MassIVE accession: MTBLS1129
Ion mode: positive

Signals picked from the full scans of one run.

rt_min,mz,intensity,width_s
6.40,341.267,5.0e3,3
6.40,435.309,4.9e3,4
6.40,363.249,4.8e3,3
6.40,303.231,8.8e3,3
6.40,327.252,4.1e3,4
6.40,277.216,3.9e3,3
6.40,530.322,3.6e3,3
6.41,270.316,4.4e3,4
6.41,125.084,3.3e3,9
6.42,408.294,1.4e4,3
6.42,430.275,6.1e3,3
6.42,572.368,3.3e3,3
6.43,316.231,4.8e3,3
6.44,648.208,3.5e3,3
6.44,278.604,7.9e3,2
6.44,581.251,5.9e3,3
6.44,586.242,5.7e3,3
6.44,587.161,4.2e3,3
6.44,305.245,3.7e3,3
6.44,287.610,3.3e3,3
6.44,648.216,3.3e3,2
6.44,548.282,3.1e3,4
6.45,997.557,1.5e4,2
6.45,498.231,1.4e4,3
6.45,459.246,1.4e4,3
6.45,251.642,1.3e4,3
6.45,480.817,1.3e4,2
6.45,536.228,1.1e4,3
6.45,308.294,1.1e4,3
6.45,301.609,9.4e3,3
6.45,725.556,7.5e3,6
6.45,518.757,6.1e3,2
6.45,959.605,5.8e3,2
6.45,268.636,5.6e3,3
6.45,564.260,5.3e3,3
6.45,491.292,4.3e3,1
6.45,780.551,4.0e3,13
6.45,457.202,1.0e4,2
6.45,419.254,3.4e3,4
6.46,470.384,1.3e4,3
6.46,512.317,5.6e3,3
6.46,539.279,5.5e3,2
6.46,629.314,2.0e4,4
6.46,644.262,5.0e3,4
6.46,612.319,3.2e3,5
6.47,528.363,1.6e4,3
6.47,322.630,1.6e4,4
6.47,955.544,1.6e4,2
6.47,623.298,1.0e4,5
6.47,289.658,1.0e4,5
6.47,497.249,9.5e3,3
6.47,544.757,7.8e3,2
6.47,590.331,6.6e3,4
6.47,314.642,5.8e3,5
6.47,917.602,5.0e3,3
6.47,475.413,4.1e3,3
6.47,552.319,3.7e3,4
6.47,282.652,3.6e3,3
6.47,290.639,3.5e3,4
6.47,331.127,3.2e3,4
6.47,645.281,3.1e3,4
6.47,272.666,2.0e4,3
6.47,524.007,1.8e4,2
6.47,491.309,1.0e4,3
6.47,184.072,7.4e3,3
6.47,177.957,5.8e3,5
6.47,273.667,4.3e3,3
6.47,435.224,3.4e3,4
6.47,533.841,3.3e3,3
6.48,997.587,1.7e4,2
6.48,420.287,1.4e4,3
6.48,623.293,9.6e3,3
6.48,239.636,8.0e3,4
6.48,494.217,7.9e3,3
6.48,364.261,7.4e3,4
6.48,717.944,7.4e3,2
6.48,875.586,6.3e3,2
6.48,510.287,6.3e3,3
6.48,518.775,6.3e3,3
6.48,508.285,5.7e3,3
6.48,230.638,5.6e3,3
6.48,331.620,3.5e3,4
6.48,477.779,3.5e3,3
6.48,770.959,3.2e3,3
6.48,897.559,3.1e3,2
6.48,456.219,1.9e4,4
6.48,284.296,1.7e4,4
6.48,913.532,1.7e4,3
6.48,417.236,1.3e4,4
6.48,506.277,1.3e4,4
6.48,474.227,1.2e4,4
6.48,257.601,7.2e3,4
6.48,476.745,5.8e3,3
6.48,251.152,5.7e3,4
6.48,736.917,5.2e3,2
6.48,451.213,4.5e3,4
6.48,468.256,3.5e3,2
6.48,395.257,3.5e3,4
6.48,509.284,3.3e3,4
6.49,260.658,2.1e4,4
6.49,539.240,7.9e3,3
6.49,479.299,7.6e3,2
6.49,247.630,6.8e3,4
6.49,566.314,4.1e3,4
6.49,372.346,1.7e4,3
6.49,257.598,7.3e3,4
6.49,562.243,5.7e3,6
6.49,544.232,4.4e3,4
6.50,426.731,2.5e4,2
6.50,480.566,1.2e4,2
6.50,426.837,3.7e3,1
6.50,530.323,9.8e3,3
6.50,301.624,3.7e3,3
6.51,198.940,1.0e4,1
6.51,101.951,8.6e3,2
6.51,280.097,5.3e3,2
6.51,151.035,5.2e3,11
6.52,448.340,2.1e4,3
6.52,564.299,8.1e3,4
6.52,621.296,7.8e3,4
6.52,389.265,4.7e3,3
6.52,563.300,4.5e3,5
6.52,319.137,4.0e3,5
6.52,572.369,2.2e4,3
6.52,518.336,1.7e4,2
6.52,581.305,1.2e4,4
6.52,637.266,8.3e3,5
6.52,594.354,6.4e3,3
6.52,548.373,5.4e3,3
6.52,248.681,3.8e3,7
6.53,468.309,5.4e3,5
6.53,305.663,4.6e3,3
6.53,363.320,3.6e3,4
6.54,300.991,7.3e3,4
6.54,510.354,2.1e4,6
6.55,406.271,8.0e3,3
6.55,481.314,1.9e4,3
6.56,361.234,1.9e4,32
6.56,489.281,1.5e4,3
6.56,399.176,6.8e3,3
6.56,411.094,1.7e4,3
6.56,184.002,6.8e3,31
6.56,301.141,6.0e3,4
6.56,790.555,4.5e3,7
6.56,465.280,3.8e3,2
6.56,508.304,3.6e3,3
6.56,371.100,3.3e3,2
6.57,239.966,6.4e3,8
6.57,272.933,5.4e3,21
6.58,232.927,4.4e3,31
6.58,282.903,3.1e3,10
6.58,255.945,9.3e3,25
6.59,489.361,6.5e3,37
6.59,167.011,9.8e3,32
6.59,370.351,3.8e3,6
6.60,702.498,3.8e3,3
6.61,342.336,8.0e3,3
6.61,301.075,3.3e3,28
6.62,466.322,2.2e4,4
6.62,658.477,4.2e3,3
6.62,225.911,4.0e3,10
6.62,441.211,3.5e3,4
6.63,482.235,7.5e3,4
6.63,270.605,5.0e3,3
6.63,565.254,4.6e3,4
6.63,520.236,4.0e3,4
6.63,530.359,1.2e4,3
6.63,292.300,7.0e3,4
6.63,443.249,4.7e3,5
6.63,483.286,4.6e3,3
6.63,570.247,3.5e3,3
6.63,326.379,3.4e3,3
6.64,570.353,1.7e4,3
6.64,273.667,1.3e4,2
6.64,270.609,4.7e3,3
6.64,293.662,1.4e4,3
6.64,614.446,3.4e3,3
6.64,632.326,3.3e3,3
6.65,507.363,5.5e3,2
6.65,360.361,4.7e3,3
6.65,272.659,4.5e3,3
6.65,490.288,5.5e3,3
6.65,253.633,4.9e3,4
6.66,440.411,4.8e3,3
6.66,255.942,8.4e3,2
6.67,297.240,3.3e3,6
6.67,736.482,7.3e3,3
6.68,274.656,1.1e4,4
6.68,274.653,1.1e4,3
6.68,594.306,3.2e3,3
6.69,225.911,4.7e3,5
6.69,309.277,3.9e3,3
6.69,331.261,3.7e3,3
6.70,692.456,7.4e3,3
6.70,370.356,4.2e3,8
6.70,722.505,4.2e3,5
6.70,389.221,3.2e3,3
6.71,349.295,2.3e4,3
6.71,350.325,1.6e4,3
6.71,151.096,7.7e3,3
6.71,343.225,7.2e3,3
6.71,394.351,3.8e3,3
6.72,345.192,3.2e3,3
6.73,228.233,1.4e4,3
6.73,474.297,4.6e3,5
6.73,678.476,4.5e3,5
6.73,125.086,3.8e3,11
6.73,440.371,3.5e3,3
6.74,360.361,1.3e4,3
6.74,245.635,4.6e3,4
6.74,648.431,6.0e3,4
6.74,506.359,4.9e3,5
6.75,634.452,6.1e3,4
6.76,542.442,6.9e3,3
6.77,604.405,4.9e3,5
6.77,590.426,7.2e3,4
6.77,337.104,3.3e3,32
6.78,185.115,3.7e3,33
6.78,494.321,1.1e4,5
6.78,426.357,7.4e3,4
6.78,546.400,6.8e3,5
6.79,677.340,5.3e3,2
6.79,282.903,3.1e3,12
6.80,534.391,6.1e3,4
6.80,536.370,1.2e4,3
6.80,394.271,1.2e4,3
6.80,560.381,4.4e3,4
6.80,512.310,4.1e3,3
6.80,125.083,3.9e3,2
6.81,644.377,9.4e3,4
6.81,502.373,4.9e3,4
6.81,229.139,3.2e3,3
6.82,463.301,3.5e3,4
6.83,358.195,3.3e3,3
6.84,419.275,4.8e3,5
6.84,360.257,4.5e3,4
6.85,375.249,5.2e3,5
6.85,217.104,4.6e3,6
6.85,516.354,3.6e3,4
6.85,474.297,7.9e3,3
6.85,245.635,6.3e3,3
6.86,346.269,5.3e3,3
6.86,605.545,3.7e3,3
6.86,273.914,3.5e3,6
6.86,324.290,5.5e3,3
6.87,255.942,6.9e3,7
6.87,496.376,3.9e3,3
6.87,494.361,4.7e3,2
6.87,339.288,4.2e3,26
6.88,480.307,1.5e4,3
6.88,260.638,9.8e3,3
6.88,520.270,6.8e3,3
6.88,477.225,3.5e3,3
6.89,504.306,1.3e4,3
6.89,239.966,5.3e3,5
6.89,391.281,4.7e3,3
6.89,330.243,3.6e3,4
6.89,466.328,3.1e3,3
6.89,428.745,2.1e4,2
6.91,546.353,1.7e4,3
6.91,104.106,1.4e4,3
6.91,281.662,1.2e4,3
6.91,490.329,4.6e3,4
6.91,608.324,4.0e3,3
6.94,476.369,5.3e3,3
6.94,272.933,3.7e3,5
6.96,118.121,1.4e4,22
6.96,478.327,1.1e4,4
6.96,225.911,6.2e3,18
6.96,217.107,5.0e3,4
6.97,312.363,8.4e3,3
6.97,115.963,5.2e3,62
6.97,297.239,3.9e3,5
6.97,229.142,3.3e3,15
6.97,309.203,6.4e3,3
6.98,273.914,3.9e3,5
6.98,400.378,1.1e4,3
6.98,627.534,3.8e3,33
6.98,413.270,3.8e3,28
6.99,508.341,3.7e3,3
6.99,389.238,3.1e3,2
7.00,628.382,1.3e4,4
7.00,285.241,1.2e4,3
7.00,387.205,9.0e3,3
7.00,441.187,5.2e3,3
7.01,101.951,7.3e3,1
7.01,280.099,6.8e3,1
7.01,151.035,5.5e3,17
7.02,448.288,6.8e3,3
7.02,411.761,3.9e3,3
7.02,516.346,3.1e3,4
7.02,808.582,2.5e4,3
7.02,566.275,2.3e4,3
7.02,780.551,2.2e4,3
7.02,828.550,1.6e4,2
7.02,804.550,1.1e4,3
7.02,399.216,7.8e3,3
7.02,550.386,7.2e3,3
7.02,778.535,6.7e3,3
7.02,572.368,6.2e3,2
7.02,854.563,5.6e3,3
7.02,867.541,4.3e3,3
7.02,754.532,4.1e3,3
7.02,589.177,3.3e3,4
7.03,269.643,1.8e4,4
7.03,588.257,6.9e3,3
7.03,302.615,6.6e3,4
7.03,385.291,6.4e3,4
7.03,583.267,6.2e3,3
7.03,529.256,5.6e3,3
7.03,512.283,4.8e3,2
7.03,494.317,4.3e3,23
7.03,279.612,4.1e3,4
7.03,271.980,3.7e3,3
7.03,760.927,3.5e3,2
7.03,802.530,3.3e3,3
7.03,577.246,3.2e3,3
7.03,461.263,2.2e4,3
7.03,310.309,1.9e4,3
7.03,963.638,1.4e4,2
7.03,518.254,1.2e4,4
7.03,273.163,9.0e3,4
7.03,504.533,8.6e3,2
7.03,500.244,7.4e3,4
7.03,290.138,6.4e3,4
7.03,520.773,6.2e3,3
7.03,483.945,5.9e3,2
7.03,985.613,5.5e3,2
7.03,493.810,4.2e3,3
7.03,530.255,3.7e3,3
7.04,421.270,4.5e3,4
7.04,579.271,3.4e3,4
7.04,467.346,3.4e3,2
7.04,177.957,3.2e3,5
7.05,631.329,1.8e4,3
7.05,530.378,1.5e4,3
7.05,546.774,1.1e4,2
7.05,646.279,1.1e4,3
7.05,514.333,8.2e3,3
7.05,541.292,6.6e3,3
7.05,531.309,5.5e3,3
7.05,291.645,3.3e3,3
7.06,506.359,2.2e4,3
7.06,290.665,1.9e4,3
7.06,526.023,1.3e4,2
7.06,184.072,6.9e3,4
7.06,311.162,4.8e3,3
7.06,554.332,4.6e3,3
7.06,283.175,3.7e3,4
7.06,323.638,1.3e4,3
7.06,614.338,6.5e3,3
7.06,370.366,6.1e3,3
7.06,552.329,5.0e3,3
7.06,535.357,4.2e3,3
7.07,625.313,1.1e4,4
7.07,592.347,7.2e3,3
7.07,332.625,6.3e3,4
7.07,626.302,6.1e3,3
7.07,294.187,5.2e3,3
7.07,315.650,4.8e3,3
7.07,303.192,4.2e3,4
7.07,630.304,3.6e3,4
7.07,512.418,3.2e3,3
7.07,735.415,1.2e4,3
7.07,467.297,6.0e3,3
7.09,355.283,1.5e4,3
7.09,501.340,4.8e3,3
7.10,165.989,6.6e3,66
7.10,442.389,5.2e3,3
7.10,239.966,4.2e3,4
7.12,371.766,4.7e3,64
7.13,441.297,6.1e3,2
7.13,255.945,4.5e3,8
7.13,297.239,4.4e3,3
7.13,530.321,1.4e4,3
7.13,273.646,6.5e3,3
7.13,367.323,5.2e3,3
7.13,503.246,3.5e3,3
7.14,490.330,5.1e3,3
7.14,217.107,5.1e3,3
7.14,709.494,3.2e3,10
7.14,570.472,5.4e3,3
7.14,441.237,4.7e3,2
7.15,221.117,1.4e4,4
7.15,311.253,9.0e3,2
7.15,487.235,8.4e3,3
7.15,367.195,5.3e3,3
7.15,294.670,1.4e4,3
7.15,221.120,1.3e4,3
7.15,413.221,1.0e4,3
7.15,344.261,8.0e3,5
7.15,184.111,6.8e3,3
7.15,329.269,6.5e3,3
7.15,237.219,6.0e3,4
7.15,634.338,4.3e3,3
7.15,472.364,3.3e3,14
7.17,118.121,1.4e4,8
7.18,255.942,4.3e3,3
7.18,225.911,6.1e3,6
7.19,354.288,3.3e3,3
